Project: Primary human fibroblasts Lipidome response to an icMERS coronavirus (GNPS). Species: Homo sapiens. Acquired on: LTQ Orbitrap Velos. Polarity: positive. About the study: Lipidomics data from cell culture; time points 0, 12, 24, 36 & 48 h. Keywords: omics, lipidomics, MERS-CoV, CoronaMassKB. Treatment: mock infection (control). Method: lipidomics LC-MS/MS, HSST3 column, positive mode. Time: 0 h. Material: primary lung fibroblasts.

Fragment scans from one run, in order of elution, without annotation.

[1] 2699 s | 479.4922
M/Z	462.4271	461.4922	460.4969	448.4526	444.4146	443.4664	436.4843	435.4682	434.4193	433.4804	432.3419	423.4548	421.3869	420.3575	419.4579	417.4798	405.4859	404.7200	403.4228	391.3204	366.3994	365.3920	351.3656	350.2302	349.1369	336.3943	321.3786	309.3416	293.1880	225.1599	211.1940	210.2133	195.1937	155.1107	151.1795	140.1162
int	111	554	26	22	11	47	19	25	60	334	13	91	51	38	74	32	132	25	15	16	11	20	12	16	23	12	11	92	16	12	18	17	11	11	12	1000

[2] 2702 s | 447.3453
M/Z	429.4019	307.1338	289.1004	287.8402	287.1339	166.9827	148.9684	141.8534	141.0633	99.0800	85.0904	83.0776
int	14	572	1000	15	13	21	49	11	952	222	260	19

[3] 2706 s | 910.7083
M/Z	910.7150	893.6765	892.8237	890.8383	878.8605	875.5621	852.8865	852.1122	851.0411	837.0507	826.6927	825.6208	823.6949	803.5946	779.6436	764.7505	725.6284	669.4456	651.5111	650.6702	649.6011	648.5393	626.4988	593.5123	575.5688	569.3198	525.2525	368.3226	367.3974	319.0194	311.1415	309.3269	283.1049	256.1919	255.3181	227.2244
int	460	230	195	73	107	191	54	134	135	56	63	138	64	67	102	54	62	91	185	1000	297	126	59	72	88	56	58	59	64	69	64	67	215	81	85	55

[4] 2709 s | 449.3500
M/Z	433.1944	432.3105	431.4374	413.4924	407.3234	405.4496	403.4581	391.4124	389.4000	379.4640	375.2933	365.3925	361.4124	349.4067	309.1830	308.1776	307.2181	305.3016	293.3268	291.1626	290.1526	289.1094	221.2217	179.2171	165.1265	151.0686	150.0501	149.0883	143.1111	142.0927	141.0828	137.1451	123.0548	109.1177	99.0681	85.0676
int	27	63	1000	110	56	31	37	265	75	40	43	38	29	32	477	325	133	52	32	816	795	377	27	33	84	56	40	58	136	640	862	33	81	68	299	301

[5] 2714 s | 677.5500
M/Z	186.0772	185.0765	184.0728	124.9994	104.1068
int	135	302	1000	32	11

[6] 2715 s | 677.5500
M/Z	660.5771	659.6086	647.5117	633.6015	622.6258	621.4281	619.5891	618.4686	617.5062	601.5658	600.6616	589.4757	565.4520	561.4539	555.4719	547.4175	536.5833	503.4263	499.4327	340.3004	186.0137	185.0085	184.0497
int	53	336	17	14	13	99	29	17	40	12	11	14	16	15	69	11	12	12	12	13	178	375	1000

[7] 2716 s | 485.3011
M/Z	468.4370	467.4226	466.5413	455.0563	453.3348	452.4821	450.5255	449.4789	443.4204	441.3867	439.3891	438.4052	429.4692	428.4221	427.3737	426.4557	425.2696	423.2946	408.8764	407.4249	397.2141	379.4204	359.2292	355.2534	354.3894	353.2719	327.3966	326.1899	285.2753	251.0051	237.2466	219.1256	209.1501	201.2010	195.0467	181.2231
int	563	1000	477	42	50	45	120	112	64	48	82	40	93	48	124	66	158	45	41	56	119	53	110	90	36	42	46	39	38	47	45	43	42	43	56	53

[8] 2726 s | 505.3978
M/Z	496.7346	488.4440	487.5533	477.3077	475.3730	470.4303	469.5037	468.3464	462.4139	445.4945	441.4451	421.5059	419.7334	413.0355	411.3484	402.4088	401.2548	393.2137	384.2865	379.3086	350.7873	323.8821	319.7447	308.3780	307.2911	303.3754	283.2397	281.0888	263.2567	257.0428	255.2546	245.1380	217.2716	207.2361	197.0679	160.9863
int	163	73	1000	22	20	138	53	48	60	96	33	29	24	49	65	21	54	35	50	23	56	73	37	55	20	58	89	24	23	21	45	24	46	42	24	27

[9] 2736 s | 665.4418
M/Z	648.6242	647.5931	646.8625	633.5866	631.3915	630.6183	629.5098	620.7103	617.5710	611.8365	609.4722	608.5154	607.5193	606.5298	605.3018	603.6060	591.5276	589.0424	585.4593	577.4742	563.6373	553.2717	547.5891	545.6567	541.5267	540.5209	535.5792	521.4739	491.4307	477.7126	379.3892	353.1715	344.0014	323.2630	227.1157	184.0652
int	307	669	274	56	61	159	90	42	56	47	802	195	839	67	236	65	75	94	40	64	80	100	58	44	1000	652	65	56	50	95	49	65	43	40	47	108

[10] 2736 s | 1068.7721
M/Z	309.2780	283.2622	255.2308	227.1998	155.0697	133.0853	125.0592	111.0438	109.1008	99.0438	95.0853
int	12	1000	702	913	16	15	12	26	12	27	22

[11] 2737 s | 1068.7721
M/Z	1051.8530	1050.7238	825.7068	657.6930	587.5537	575.5786	543.4764	515.3250	487.3605	415.3864	387.3596	359.2818	327.2425	309.2336	283.2368	255.8626	255.1689	227.1267
int	170	16	12	11	12	12	13	11	17	21	17	15	17	14	1000	16	484	326

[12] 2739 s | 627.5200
M/Z	610.5638	609.5858	571.4666	569.4183	567.4421	553.6426	551.4644	497.1311	469.3083	463.4338	395.2674	394.3110	393.4081	383.3817	345.3792	344.3488	342.3576	341.3077	340.2745	339.2899	321.3245	314.3268	271.2576	270.2615	269.1571	266.3001	241.2629	230.2262	214.1486	213.2325	204.1290	203.1303	172.0736	171.0423	157.1123	147.0402
int	31	87	24	15	21	15	13	13	20	16	21	17	13	11	12	15	21	654	908	451	11	1000	31	54	46	17	11	12	17	11	22	26	11	15	12	12

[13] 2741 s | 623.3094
M/Z	606.1843	604.7096	603.9645	567.3762	565.5308	563.5060	511.4011	321.9834	313.3157	267.2128	249.1714	213.1680
int	1000	57	21	256	15	25	28	296	20	480	37	11

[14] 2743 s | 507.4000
M/Z	498.6550	491.1157	490.2447	489.4541	477.4803	475.6943	472.5587	471.4869	463.4827	460.5577	457.4822	451.4296	449.4854	448.4753	447.4295	433.4713	431.5058	415.0840	409.3917	379.4444	377.4192	365.3827	363.3701	349.4068	339.4153	335.3754	281.3073	269.2248	259.2626	252.9659	241.1156	235.1860	225.0982	223.1928	139.0856	137.1741
int	28	12	73	1000	20	27	24	106	12	27	11	57	31	96	84	38	13	14	13	13	20	12	13	12	11	24	16	13	14	15	14	20	27	12	14	17

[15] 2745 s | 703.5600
M/Z	686.7109	685.6354	684.5816	644.4827	643.5890	185.9702	184.9931	183.9880
int	11	157	40	10	17	77	250	1000

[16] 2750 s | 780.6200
M/Z	255.2313	227.2003	186.0776	185.0768	184.0730
int	1000	996	24	67	338

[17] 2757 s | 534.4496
M/Z	525.4037	518.2238	517.3586	516.5525	515.9114	509.5293	506.7551	502.5981	499.4362	498.4955	492.7076	488.5271	486.4674	481.4368	479.4315	478.7883	477.5347	476.5448	474.4762	473.4401	463.5300	461.5121	447.4298	446.3609	436.4479	434.4326	432.5063	422.2946	419.4706	404.4818	343.2314	316.2407	300.3673	266.1082	255.2922	238.2566
int	84	40	388	1000	187	20	43	43	115	85	28	21	34	21	270	71	24	99	50	37	30	33	199	36	36	34	30	67	25	42	32	22	26	27	22	24

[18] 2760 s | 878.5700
M/Z	861.7303	860.7061	846.7642	843.6964	826.6641	825.7443	821.5023	819.7939	818.1583	814.9047	802.6699	793.4873	792.3705	791.5465	730.6599	724.8087	693.6654	692.6727	636.5325	623.5868	618.6649	599.5757	597.4752	590.5339	578.7218	577.5344	529.6160	519.4958	517.9596	509.3040	464.3491	412.3220	309.3840	297.7628	287.0706	184.0791
int	346	969	167	211	64	73	133	108	67	109	68	76	171	1000	107	128	98	77	76	92	73	154	100	85	76	64	70	75	83	108	87	64	148	73	385	89

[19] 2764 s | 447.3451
M/Z	307.1553	289.9124	289.1205	149.0157	141.1065	99.0869	85.1022
int	190	10	1000	39	640	152	177

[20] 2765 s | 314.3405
M/Z	297.2833	296.3487
int	42	1000

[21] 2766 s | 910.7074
M/Z	893.9219	758.8227	650.5111	649.4993	648.4976	631.8850	628.5306	627.5126	610.9810	340.2891	339.2885	311.2953	286.0266	285.0223	284.0211	283.2630	283.0180	276.0533	265.0088	261.9463	255.2305	227.1996	212.0583	201.8025	184.0729	116.0832	107.0844	95.0855
int	19	17	109	47	60	18	104	29	18	41	41	24	62	439	379	42	1000	18	49	17	55	50	17	16	57	20	20	28

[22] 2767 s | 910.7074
M/Z	902.4033	893.7233	892.7949	887.8065	878.8196	875.8026	874.7067	866.8292	850.6923	834.6698	823.0430	796.3752	792.5891	780.8403	779.7249	765.6082	757.5116	725.7101	724.6748	668.7012	666.6742	665.7151	651.7292	650.5970	649.6052	648.5870	647.6851	628.7000	627.5758	626.6384	505.4030	365.2901	311.3243	285.1920	284.0816	283.0597
int	12	105	115	19	32	41	18	14	28	20	14	17	13	13	23	15	22	31	14	50	12	23	102	1000	415	500	65	81	41	28	16	16	13	81	45	177

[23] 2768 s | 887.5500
M/Z	870.5060	869.5663	867.7081	855.7078	843.4740	830.0967	827.0548	811.7592	802.5955	798.6490	759.5203	739.6912	710.4287	685.7250	637.4685	627.5538	626.5432	625.5874	623.4598	621.6511	613.7489	606.7758	601.6697	576.4169	571.2528	543.4532	525.6266	505.3754	441.3661	344.2072	339.3540	284.2856	283.2130	271.2729	270.2639	255.2917
int	36	178	12	295	19	13	13	15	122	15	14	19	17	13	16	1000	308	269	15	24	12	13	20	13	13	15	15	15	40	34	16	12	37	12	14	42

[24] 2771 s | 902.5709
M/Z	886.6788	884.9484	872.9114	870.4926	857.8022	849.8993	844.5236	843.4467	842.7548	802.4534	738.9564	724.5018	717.9799	715.5656	709.6359	701.4752	700.3597	698.6582	661.7169	643.6893	642.0579	639.6404	635.6293	625.7367	609.3573	570.3840	563.3013	526.4908	471.2494	470.3729	457.6559	456.3648	450.4351	287.0247	227.2829	183.9961
int	200	714	255	1000	245	224	795	187	582	469	429	222	406	322	808	457	352	187	221	161	167	280	247	195	166	249	180	213	193	537	511	413	170	225	844	232

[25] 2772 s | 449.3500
M/Z	432.5078	431.4438	430.4829	417.4772	413.4536	407.4573	405.4035	403.4658	393.3729	391.4570	389.4496	337.3542	309.2146	308.2041	307.3537	291.1684	290.1778	289.2104	287.3003	253.3044	221.2067	193.2109	165.1916	151.1391	150.0031	149.0549	143.0563	142.1105	141.0941	137.1285	123.1440	113.1345	109.0319	100.0856	86.0757	85.0828
int	35	530	46	35	83	39	21	27	27	158	26	29	242	195	66	1000	997	385	18	19	21	18	21	61	25	49	121	576	646	21	27	18	31	125	97	254

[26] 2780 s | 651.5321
M/Z	634.5674	633.5545	619.6183	595.5318	593.5640	591.5002	577.5999	521.4927	369.2571	351.3149	339.2640	321.2516	313.3658	295.2936	283.2030	265.2384	227.1534	223.1443	221.1670	213.0849	211.1047	209.1055	201.1069	199.2152	187.0931	185.0848	184.0703	183.1367	173.1160	171.0439	169.1957	161.0189	159.0572	157.1084	145.0392	143.0220
int	200	916	141	687	272	187	169	126	1000	199	684	194	136	178	148	688	163	145	116	380	181	156	275	269	124	297	422	148	228	273	174	125	229	174	164	161

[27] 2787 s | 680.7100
M/Z	340.3569	283.2626	186.0771	185.0764	184.0727	124.9993
int	14	10	122	271	1000	13

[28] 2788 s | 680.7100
M/Z	669.3867	663.5307	662.5448	624.5280	622.6251	556.5237	341.3825	340.3542	309.2718	283.2294	186.0160	185.0102	184.0157
int	25	57	60	12	18	25	952	1000	17	12	43	103	272

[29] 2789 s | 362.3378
M/Z	345.1691	344.2868	343.4126	330.3443	328.3390	327.2370	326.3144	320.2791	319.3178	309.1255	306.3107	305.2281	304.1756	303.2565	302.2089	299.1757	281.1686	270.3030	252.2876	249.1519	232.2228	222.1620	181.1727	165.1875	157.0127	151.9099	151.1137	127.1083	126.0645	125.1159	123.0972	109.1078	108.1211	101.0242	99.1079	97.1163
int	1000	738	92	96	55	240	120	160	45	52	191	44	42	89	69	110	43	145	41	49	43	68	54	49	181	55	93	42	45	65	73	67	67	49	62	84

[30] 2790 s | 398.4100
M/Z	398.4128	389.3528	382.2452	381.3634	380.3640	369.3358	368.3932	367.3906	366.3755	362.8250	357.3057	356.3993	353.3329	352.3357	348.2759	343.0702	342.3592	340.2560	339.3879	338.3823	335.3535	325.2985	324.3552	323.2566	311.2562	310.2530	300.2209	299.1632	287.1834	283.2476	281.2495	268.2785	255.0516	211.1526	199.0687	138.8177
int	262	22	18	227	1000	29	102	37	26	25	14	462	27	47	12	12	32	21	27	225	13	20	73	14	13	24	19	307	12	19	14	27	18	13	53	13

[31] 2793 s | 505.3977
M/Z	496.9669	496.2860	489.2744	488.4192	487.5184	486.5440	477.3711	476.4784	473.4897	463.3449	462.4251	460.4038	459.5154	447.5165	441.6925	433.4673	431.4637	429.4356	417.2151	409.4975	399.2711	387.4298	385.3439	355.2841	343.2929	341.9717	339.7335	333.2630	277.2715	273.2229	263.2722	220.9606	207.1866	178.8934	147.0200	121.9961
int	68	44	52	91	1000	35	30	25	41	32	25	58	79	111	28	76	109	70	95	43	29	49	30	33	48	70	63	42	39	20	23	25	33	27	27	28

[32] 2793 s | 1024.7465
M/Z	309.2779	283.2622	255.2309	227.1998	155.0698	133.0855	125.0592	111.0438	99.0437
int	23	1000	685	969	27	22	12	30	25

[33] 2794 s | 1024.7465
M/Z	1007.7638	1006.5967	781.6432	587.5632	543.5099	531.4696	525.4473	515.3717	487.4433	415.4603	387.4306	359.2983	327.3035	309.2787	283.2752	271.3362	255.2448	227.1948
int	189	15	12	16	23	12	13	13	14	20	14	14	14	27	1000	13	509	479

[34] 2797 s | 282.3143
M/Z	266.0061	265.2378	264.2576	248.0397	247.2397	246.2964	240.2262	239.1096	238.2048	236.2391	226.2589	224.2717	223.2070	222.1805	212.1186	209.1696	208.1276	207.0815	205.2435	194.1881	191.2332	190.2438	184.2128	180.1393	170.2183	163.1485	156.1362	154.1351	151.1914	142.1115	137.1490	135.1403	124.0910	123.1553	108.9947	97.1248
int	21	1000	344	15	549	51	36	16	15	36	37	33	19	72	69	16	12	23	22	18	18	16	37	14	38	23	31	12	30	21	22	26	20	31	26	19

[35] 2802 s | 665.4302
M/Z	648.2507	647.5154	609.4283	591.4681	553.4327	541.5761	540.5591
int	58	1000	415	116	30	71	49

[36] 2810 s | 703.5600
M/Z	692.6727	686.5748	685.5654	684.7161	671.4203	668.4058	647.4955	645.5454	644.6136	643.5048	589.4384	573.4014	504.5729	497.3774	309.2694	186.0209	184.9843	183.9901
int	19	26	141	14	45	11	17	33	18	27	11	12	11	11	38	81	231	1000

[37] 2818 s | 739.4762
M/Z	722.5146	721.5391	720.6450	683.5302	681.3732	680.4812	679.4159	641.6219	627.3563	615.6323	608.8045	607.4680	598.6277	556.5339	535.4526	503.2680	255.2063	227.0924	184.9727	183.9972
int	16	63	12	13	36	1000	34	14	12	16	29	11	22	43	16	19	14	18	82	421

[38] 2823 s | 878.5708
M/Z	791.4548	731.4695	695.4908	518.1782	509.1970	463.2216	309.2782	309.0586	290.2047	255.2301	236.1296	235.0815	233.9459	184.0723	181.9424	153.8345	146.9811	133.0853	114.9042	109.9255	103.0034
int	1000	58	84	68	111	83	154	61	73	170	62	105	80	702	61	56	182	75	54	54	62

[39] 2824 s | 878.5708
M/Z	861.7330	860.6995	856.5854	848.1173	846.7917	843.7064	837.9139	833.6609	824.5885	819.6503	818.6929	816.6747	802.8896	792.5159	791.5125	778.4980	777.8488	748.5884	742.7554	737.8931	734.1256	728.5955	679.4941	652.5376	623.5651	621.5028	613.6832	612.4913	611.5295	608.5696	601.6774	576.5803	543.4154	311.0176	309.2851	255.1938
int	423	516	91	112	246	149	68	66	96	548	228	72	59	190	1000	58	66	68	103	98	64	291	84	71	416	70	58	281	197	59	71	86	90	62	66	151

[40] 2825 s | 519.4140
M/Z	510.9571	503.2821	502.4882	501.5116	487.5409	484.4113	483.5673	477.3926	475.3529	474.5324	473.4612	464.1045	463.3434	462.5295	459.5089	456.6663	446.5325	445.5330	443.5222	433.4086	425.2646	419.4034	418.4882	407.3140	403.4197	402.4958	393.3782	379.3954	375.4491	365.3888	363.3603	323.3925	197.2193	195.1898	151.1331	123.1310
int	35	35	135	969	59	27	115	20	67	1000	49	25	471	33	59	31	77	42	49	22	34	42	170	47	26	20	21	18	20	20	55	19	21	33	41	24
